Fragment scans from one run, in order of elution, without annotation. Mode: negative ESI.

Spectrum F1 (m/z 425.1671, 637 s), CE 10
# Mass	Rel. Int.
83.0111	260
101.0603	433
113.0224	380
161.0511	400
162.0487	240
166.1902	146
179.0536	100
181.0588	353
323.1014	326
324.1069	100
341.1085	999
342.8661	153
425.1679	661

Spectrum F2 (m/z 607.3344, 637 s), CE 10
# Mass	Rel. Int.
89.0225	82
101.0616	48
113.0246	53
161.0444	142
199.1721	241
199.1775	76
341.1089	65
343.2207	73
407.1595	48
408.1564	45
414.7505	43
425.1659	515
425.1821	83
426.7326	60
462.2585	52
511.8176	85
525.2776	60
607.3365	999

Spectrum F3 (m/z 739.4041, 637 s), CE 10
# Mass	Rel. Int.
199.1661	90
199.1713	435
200.1762	255
201.1738	87
325.1019	94
335.1392	93
425.1645	164
426.1678	113
426.2001	87
510.2292	139
511.2266	164
608.3348	492
608.6878	100
609.3369	114
692.3934	999
693.3898	226
693.4080	225
739.3987	765

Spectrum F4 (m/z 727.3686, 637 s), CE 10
# Mass	Rel. Int.
206.8992	95
396.1068	65
509.6041	53
544.0787	102
554.9572	92
567.4438	44
595.8955	146
596.1990	37
606.0824	37
615.8484	44
727.3710	999

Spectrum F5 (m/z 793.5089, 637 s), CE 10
# Mass	Rel. Int.
186.8203	67
202.9639	231
251.2029	383
252.2043	187
273.0097	151
331.0425	102
331.0768	254
547.1239	80
687.2075	67
707.0428	249
713.1281	107
727.1174	169
746.3275	80
747.3432	454
748.4957	89
793.5148	999

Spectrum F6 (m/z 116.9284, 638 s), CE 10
# Mass	Rel. Int.
116.9373	999

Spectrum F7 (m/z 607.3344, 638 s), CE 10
# Mass	Rel. Int.
101.0234	92
101.0600	75
161.0454	135
199.1713	449
199.1787	100
200.1791	157
213.1883	55
323.0959	441
341.1070	100
382.7424	47
425.1666	694
426.1702	53
427.1735	118
455.9727	53
457.7238	53
506.2686	53
523.2753	78
607.3367	999

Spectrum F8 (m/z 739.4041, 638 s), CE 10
# Mass	Rel. Int.
101.0594	236
101.0650	192
161.0481	202
253.0957	193
323.0913	233
341.1098	412
342.1031	211
407.1609	165
425.1647	239
425.1796	230
510.2310	481
608.3349	494
608.3500	445
609.3348	189
609.3478	197
692.3961	999
693.3951	995
694.4024	277

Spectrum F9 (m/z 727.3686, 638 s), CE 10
# Mass	Rel. Int.
261.1347	126
265.1414	121
384.1517	43
427.8656	55
453.8115	41
488.7545	43
510.0699	34
510.2369	62
538.8474	37
550.9503	105
556.1707	57
562.8760	53
590.4005	62
592.5114	39
639.3583	43
682.6857	41
700.2294	57
727.3738	999

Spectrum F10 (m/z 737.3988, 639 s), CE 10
# Mass	Rel. Int.
199.1706	221
323.0988	181
323.1086	75
324.1045	67
341.1115	83
407.1577	84
425.1652	296
425.1765	101
426.1680	103
426.1842	84
509.2253	271
510.2281	83
607.3330	532
608.3372	91
609.3398	61
691.3939	999
692.3953	443
737.3984	999

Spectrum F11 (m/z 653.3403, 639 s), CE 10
# Mass	Rel. Int.
141.0188	88
199.1719	439
310.9587	167
323.0979	79
323.1031	159
324.1115	120
341.1149	79
407.1551	265
425.1613	147
425.1721	430
426.1674	90
523.2810	110
543.4498	116
607.3353	999
607.3525	158
608.3386	418
610.3417	96
653.3345	230

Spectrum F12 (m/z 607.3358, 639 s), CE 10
# Mass	Rel. Int.
73.0293	216
101.0630	338
102.0085	150
115.0761	535
179.0554	516
199.1657	169
199.1749	244
238.8351	216
323.0969	422
371.4469	150
425.1670	610
607.3286	407
607.3385	999

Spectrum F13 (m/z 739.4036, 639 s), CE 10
# Mass	Rel. Int.
199.1721	207
319.2228	117
323.0970	126
342.1130	111
425.1668	297
426.1718	405
506.2836	93
509.2243	228
510.2230	402
510.2324	131
592.3356	102
608.3366	426
609.3669	96
692.3832	297
692.4106	408
693.3901	462
718.3600	141
739.4048	999

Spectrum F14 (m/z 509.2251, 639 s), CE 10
# Mass	Rel. Int.
185.0473	618
191.0969	500
198.8993	276
319.2281	920
324.0988	749
330.7927	473
425.1609	999
436.9968	276
470.0649	999
509.2234	250

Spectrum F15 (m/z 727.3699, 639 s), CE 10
# Mass	Rel. Int.
369.0608	161
396.7921	68
505.2657	125
518.7992	98
562.8668	130
692.3764	103
727.3689	999

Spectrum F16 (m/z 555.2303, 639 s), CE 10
# Mass	Rel. Int.
83.0200	385
240.2078	385
323.1040	289
332.3013	301
407.1471	229
407.1670	433
408.0643	301
425.1650	999
509.2341	625
509.2485	394
509.2580	242

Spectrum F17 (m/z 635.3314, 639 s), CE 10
# Mass	Rel. Int.
147.0437	382
240.9240	271
468.2128	185
492.5045	604
589.3317	197
635.3261	999

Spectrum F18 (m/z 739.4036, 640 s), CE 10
# Mass	Rel. Int.
323.0969	286
341.1222	94
407.1596	78
425.1695	141
461.7681	67
476.2428	153
550.4969	180
608.3259	102
608.3424	261
609.3405	255
692.3897	121
693.3844	78
694.3963	255
739.4103	999

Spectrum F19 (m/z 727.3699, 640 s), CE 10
# Mass	Rel. Int.
175.0757	999
387.1989	165
553.1229	268
593.2323	142
610.4618	275
675.9346	220
727.3683	776

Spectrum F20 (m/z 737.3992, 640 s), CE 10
# Mass	Rel. Int.
198.8156	243
206.0106	332
233.2121	291
248.9259	393
313.3867	217
339.1303	304
392.9453	329
407.1644	230
425.1656	805
426.1746	313
442.8270	361
520.1049	230
607.3356	307
608.3349	224
608.3636	217
609.3542	358
691.3942	999
737.3916	508

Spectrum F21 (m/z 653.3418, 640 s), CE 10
# Mass	Rel. Int.
161.0421	367
200.1792	397
340.0675	720
341.1137	999
352.7498	397
357.8641	220
365.9094	588
425.1695	279
506.2705	264
537.7776	353
607.3318	602
607.3662	514
609.3390	367
653.3357	353

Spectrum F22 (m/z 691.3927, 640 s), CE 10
# Mass	Rel. Int.
53.0257	146
112.9879	270
323.1023	291
341.1091	978
370.0243	177
505.2611	999
559.7696	208
627.5204	156
645.5252	273
645.5419	354

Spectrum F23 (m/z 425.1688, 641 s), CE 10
# Mass	Rel. Int.
63.9338	908
337.1715	999

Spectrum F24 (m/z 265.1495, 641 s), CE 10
# Mass	Rel. Int.
79.9585	228
96.9604	999
162.2544	272
265.1492	596

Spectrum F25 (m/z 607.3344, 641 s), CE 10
# Mass	Rel. Int.
199.1688	999
300.8114	588
425.1660	392
505.2658	685

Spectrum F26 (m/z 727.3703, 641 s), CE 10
# Mass	Rel. Int.
294.9815	999
438.8609	413
447.5293	413
564.9173	695

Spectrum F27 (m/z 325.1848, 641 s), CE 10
# Mass	Rel. Int.
92.9948	672
144.9471	412
183.0172	780
197.0296	143
209.1952	663
302.1360	134
325.1886	999

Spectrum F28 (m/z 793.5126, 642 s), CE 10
# Mass	Rel. Int.
89.1040	376
193.1347	252
251.2034	329
268.1034	248
277.2196	577
278.2271	265
281.8408	438
386.2375	619
438.9035	389
487.1169	296
497.9205	248
561.9854	221
623.0033	234
624.8148	287
748.5413	362
775.8380	256
791.3085	265
793.5138	999

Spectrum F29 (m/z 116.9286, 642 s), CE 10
# Mass	Rel. Int.
56.2198	157
83.3148	141
99.9264	999
116.9278	306

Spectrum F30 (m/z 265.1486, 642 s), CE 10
# Mass	Rel. Int.
96.9600	359
123.0842	210
209.0854	228
265.1456	999

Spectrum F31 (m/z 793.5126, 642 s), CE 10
# Mass	Rel. Int.
63.0540	68
194.8767	502
233.9398	64
244.2130	141
251.2031	146
277.2206	128
279.2297	173
391.9097	73
609.3020	73
713.6139	87
740.2540	110
746.6024	119
747.5082	319
793.5177	999

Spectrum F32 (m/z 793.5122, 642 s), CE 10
# Mass	Rel. Int.
77.1021	149
94.0425	378
127.9582	156
236.9286	156
251.1997	240
277.2169	172
298.2609	170
322.9123	154
354.1624	149
367.0971	274
422.0571	159
431.0732	170
440.2103	206
560.1498	224
684.8484	151
747.3107	149
780.6429	206
793.5140	999

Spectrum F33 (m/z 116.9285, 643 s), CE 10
# Mass	Rel. Int.
66.2054	679
66.4145	647
99.7705	821
99.9256	999
116.9293	442

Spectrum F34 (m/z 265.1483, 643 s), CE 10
# Mass	Rel. Int.
52.6912	299
241.0835	608
265.1482	999

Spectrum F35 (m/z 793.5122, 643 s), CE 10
# Mass	Rel. Int.
251.2005	227
277.2382	134
438.1511	171
513.3107	185
534.7970	83
559.3880	70
590.9984	158
603.2573	176
716.6611	209
727.7228	102
735.7765	176
747.5112	292
747.5361	185
749.1370	153
751.0301	116
758.8864	88
793.5013	355
793.5175	999

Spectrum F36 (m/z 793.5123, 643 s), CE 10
# Mass	Rel. Int.
69.0020	268
86.0835	297
94.0978	233
209.8583	198
277.2133	236
278.2200	252
350.2841	217
352.3564	246
397.6588	243
411.0925	243
433.9573	252
453.8791	211
483.0924	220
603.9933	220
607.6727	220
666.5664	271
722.8754	207
793.5181	999

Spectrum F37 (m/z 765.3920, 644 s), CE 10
# Mass	Rel. Int.
69.9844	253
109.9820	224
324.1271	910
410.7431	328
459.1130	403
580.1276	999
593.3283	462
593.4113	313
627.0823	224
628.5317	418
631.7714	224
656.9319	731
719.5792	298
743.6619	239
765.3896	853

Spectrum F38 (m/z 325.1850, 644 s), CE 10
# Mass	Rel. Int.
57.9625	191
102.9329	120
146.9209	247
182.0289	383
183.0071	654
241.0669	343
244.8413	327
325.1890	999

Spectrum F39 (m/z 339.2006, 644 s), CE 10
# Mass	Rel. Int.
183.0115	840
185.0070	885
212.8840	999
256.1854	681
271.2332	704

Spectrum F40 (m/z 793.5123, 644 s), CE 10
# Mass	Rel. Int.
170.7899	206
216.0077	682
266.2293	594
277.2169	594
370.9045	267
510.4063	346
513.3069	317
515.3346	425
592.5962	158
661.2595	148
747.5054	698
747.5366	999
748.5099	297
749.5117	148
793.5071	744
793.5190	672

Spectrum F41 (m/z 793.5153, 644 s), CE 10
# Mass	Rel. Int.
96.9931	413
124.8624	299
200.9228	431
277.2164	419
299.3701	347
318.1414	443
350.3978	347
411.1992	377
462.6674	323
525.2373	365
533.3004	341
685.5790	490
694.6606	323
716.1574	921
717.4317	490
719.5779	515
742.6176	437
793.5117	999

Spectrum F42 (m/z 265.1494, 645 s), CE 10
# Mass	Rel. Int.
51.9438	144
96.9590	999
249.1949	173
265.1462	599

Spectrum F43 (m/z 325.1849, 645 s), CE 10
# Mass	Rel. Int.
67.0187	197
116.9263	63
153.0683	76
183.0145	303
281.2533	116
299.8411	63
325.1870	999

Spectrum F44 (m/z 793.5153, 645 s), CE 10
# Mass	Rel. Int.
171.1072	245
249.1799	131
251.2039	543
277.2242	228
277.2375	298
513.3038	289
551.7252	298
556.3871	280
747.5165	228
793.5056	999

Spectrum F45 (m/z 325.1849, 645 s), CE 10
# Mass	Rel. Int.
183.0187	273
185.9865	286
223.0651	350
281.2469	479
281.2529	281
298.8196	517
299.2646	775
325.1835	999

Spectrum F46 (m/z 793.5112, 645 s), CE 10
# Mass	Rel. Int.
72.0168	296
75.1065	243
162.8721	260
184.8358	275
267.8925	282
277.2173	214
278.2212	203
280.2416	214
297.6877	232
318.0481	425
343.8162	196
501.0016	203
540.3400	257
540.5507	210
555.3116	221
582.9178	193
736.8390	225
793.5132	999

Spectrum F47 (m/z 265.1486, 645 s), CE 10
# Mass	Rel. Int.
155.9496	130
218.9869	107
240.1307	701
265.1501	999

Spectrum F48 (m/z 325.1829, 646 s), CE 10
# Mass	Rel. Int.
174.9662	300
183.0113	365
325.1873	999

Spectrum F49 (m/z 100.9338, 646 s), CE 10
# Mass	Rel. Int.
76.7590	999

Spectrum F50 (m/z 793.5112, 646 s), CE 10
# Mass	Rel. Int.
251.2019	380
277.2169	400
278.2216	140
279.2297	100
466.1270	325
513.3021	120
513.8748	165
514.3092	130
595.5251	85
747.4962	170
747.5110	80
748.7124	210
749.5081	245
750.8012	95
793.5106	999

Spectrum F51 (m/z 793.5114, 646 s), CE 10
# Mass	Rel. Int.
55.8960	488
126.1573	376
251.2022	646
267.7294	796
270.1542	683
272.2421	466
277.2189	999
285.8286	511
314.3688	511
430.2068	383
447.7526	488
466.4937	390
488.3513	586
615.6927	458
659.0114	428
688.2632	466
747.5041	556
783.3148	571

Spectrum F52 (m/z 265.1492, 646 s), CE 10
# Mass	Rel. Int.
239.0142	999
265.1490	971

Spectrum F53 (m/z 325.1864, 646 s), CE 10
# Mass	Rel. Int.
102.9351	79
149.0436	79
183.0141	162
272.9767	46
297.2513	49
299.2678	53
317.7002	76
325.1893	999

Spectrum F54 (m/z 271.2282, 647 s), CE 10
# Mass	Rel. Int.
83.0509	546
190.9212	584
225.2258	999

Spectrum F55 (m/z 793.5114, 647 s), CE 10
# Mass	Rel. Int.
101.0600	222
254.0949	197
277.2186	537
279.2329	113
733.6732	69
746.6202	172
748.5063	182
793.5119	999

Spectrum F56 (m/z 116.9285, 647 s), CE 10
# Mass	Rel. Int.
51.9035	260
61.9666	218
62.8907	428
76.9695	218
77.8941	353
77.9771	250
78.0234	260
80.0324	403
87.0688	235
92.0090	269
99.9215	655
102.1056	680
102.9085	999
104.0363	260
105.1270	218
106.0997	243
113.9454	361
116.9302	453

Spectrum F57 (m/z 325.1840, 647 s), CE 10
# Mass	Rel. Int.
183.0585	78
183.8700	96
184.0183	170
281.0626	91
309.1505	235
325.1828	999

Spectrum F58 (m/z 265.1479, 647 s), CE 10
# Mass	Rel. Int.
183.8848	957
213.7038	701
228.0855	999

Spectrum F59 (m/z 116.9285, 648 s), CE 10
# Mass	Rel. Int.
99.9261	434
116.9278	999

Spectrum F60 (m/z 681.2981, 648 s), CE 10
# Mass	Rel. Int.
140.0030	47
167.1769	55
222.1378	58
231.0847	82
241.0113	143
298.2931	68
312.7633	48
326.3705	70
482.0419	64
505.8654	56
506.8296	106
565.6438	54
593.7860	60
623.4514	54
653.2960	92
653.3120	61
672.7182	80
681.2962	999

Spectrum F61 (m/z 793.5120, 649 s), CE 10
# Mass	Rel. Int.
218.1094	179
249.1806	213
251.2030	750
251.2144	165
252.2098	241
253.0914	151
277.2149	337
277.2250	448
279.2371	489
303.2356	599
438.8017	420
440.0333	158
442.7284	103
513.3167	145
537.0464	200
667.7727	117
749.5264	317
793.5030	999

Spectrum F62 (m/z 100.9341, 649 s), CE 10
# Mass	Rel. Int.
100.9355	999

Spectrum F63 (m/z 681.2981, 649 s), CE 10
# Mass	Rel. Int.
176.9351	39
262.9249	38
285.1281	56
354.4105	22
364.1945	29
500.4210	39
505.5804	25
512.0744	33
551.9269	29
559.0623	46
603.5259	47
607.0918	24
653.2989	57
653.3248	44
654.3037	34
654.3142	119
656.2996	49
681.2975	999

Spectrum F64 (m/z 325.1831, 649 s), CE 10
# Mass	Rel. Int.
100.9301	170
145.9385	159
183.0099	434
184.0197	445
278.0139	222
284.8650	212
325.1836	999

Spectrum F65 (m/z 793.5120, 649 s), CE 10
# Mass	Rel. Int.
216.0152	155
251.2075	330
253.2175	183
275.2625	232
277.2178	421
278.2242	288
279.2365	999
287.2053	183
372.6888	225
590.7008	112
625.1221	126
747.4989	246

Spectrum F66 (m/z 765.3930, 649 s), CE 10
# Mass	Rel. Int.
66.0654	23
71.0224	35
106.0405	27
127.9974	38
204.9359	36
225.9452	38
321.0290	23
463.2630	24
489.4407	40
524.1832	24
612.0362	34
649.3546	36
649.4160	28
730.5040	31
744.9915	26
745.2734	29
757.0936	35
765.3959	999

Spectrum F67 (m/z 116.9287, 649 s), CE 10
# Mass	Rel. Int.
116.9302	999

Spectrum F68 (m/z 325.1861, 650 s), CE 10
# Mass	Rel. Int.
73.9968	94
183.0114	310
183.1141	72
239.0715	166
262.0487	175
325.1860	999

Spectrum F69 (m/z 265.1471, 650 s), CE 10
# Mass	Rel. Int.
97.9625	127
233.0851	320
249.0991	168
265.1482	999

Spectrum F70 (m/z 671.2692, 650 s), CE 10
# Mass	Rel. Int.
248.9570	999
314.7155	242
512.6189	242
671.2640	681

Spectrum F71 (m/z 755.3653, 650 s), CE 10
# Mass	Rel. Int.
80.8949	174
277.2191	999
445.0851	163
722.6996	360

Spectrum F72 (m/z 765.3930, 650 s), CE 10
# Mass	Rel. Int.
218.8539	39
383.1276	38
430.9337	34
443.7296	44
450.1935	33
453.1529	26
495.2082	36
505.2658	45
568.4666	32
587.7462	46
593.3388	26
630.8638	40
677.3842	30
719.5719	32
720.4167	40
720.5573	32
721.7612	25
765.3902	999

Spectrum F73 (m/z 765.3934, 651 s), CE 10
# Mass	Rel. Int.
67.0288	124
80.9635	156
115.8391	127
169.9813	175
243.9048	125
435.5282	236
442.2860	113
460.2841	132
480.4732	142
510.9029	127
579.5460	163
585.0662	125
595.3159	139
716.3461	118
719.9604	264
725.5658	201
740.7134	127
765.3933	999

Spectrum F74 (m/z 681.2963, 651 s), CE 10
# Mass	Rel. Int.
107.1267	62
407.7586	65
437.3539	296
508.6547	60
606.8336	58
653.3129	133
660.7182	40
681.2930	999

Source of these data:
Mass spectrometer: Waters SYNAPT G2-S
